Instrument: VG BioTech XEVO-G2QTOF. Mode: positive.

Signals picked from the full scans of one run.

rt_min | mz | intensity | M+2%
5.28 | 721.325 | 8.7e2 | -
5.28 | 285.224 | 6.6e2 | -
5.28 | 576.300 | 6.2e2 | -
5.28 | 551.292 | 1.5e3 | -
5.28 | 634.286 | 6.3e2 | -
5.28 | 415.198 | 6.8e2 | -
5.28 | 721.334 | 1.0e3 | -
5.28 | 319.227 | 8.7e2 | -
5.28 | 549.216 | 8.0e2 | -
5.28 | 830.308 | 7.0e2 | -
5.28 | 423.290 | 6.7e2 | -
5.28 | 709.307 | 9.6e2 | -
5.29 | 344.152 | 1.2e3 | -
5.29 | 721.344 | 8.2e2 | -
5.29 | 547.257 | 8.1e2 | -
5.29 | 709.320 | 5.9e2 | -
5.29 | 303.231 | 1.7e3 | -
5.29 | 547.251 | 9.1e2 | -
5.29 | 221.190 | 7.7e2 | -
5.29 | 344.140 | 6.1e2 | -
5.29 | 552.295 | 8.9e2 | -
5.29 | 285.215 | 8.2e2 | -
5.29 | 467.236 | 7.8e2 | -
5.29 | 547.198 | 5.4e2 | -
5.29 | 569.296 | 7.2e2 | -
5.29 | 325.115 | 6.1e2 | -
5.29 | 453.261 | 6.0e2 | -
5.29 | 127.038 | 5.9e2 | -
5.30 | 285.226 | 6.9e2 | -
5.30 | 483.227 | 5.8e2 | -
5.30 | 568.227 | 5.6e2 | -
5.30 | 425.308 | 5.9e2 | -
5.30 | 443.309 | 5.7e2 | -
5.30 | 321.243 | 7.6e2 | -
5.30 | 325.112 | 7.0e2 | -
5.30 | 302.221 | 5.8e2 | -
5.31 | 548.314 | 9.2e2 | -
5.31 | 443.315 | 8.8e2 | -
5.31 | 407.287 | 5.8e2 | -
5.31 | 567.226 | 1.7e3 | -
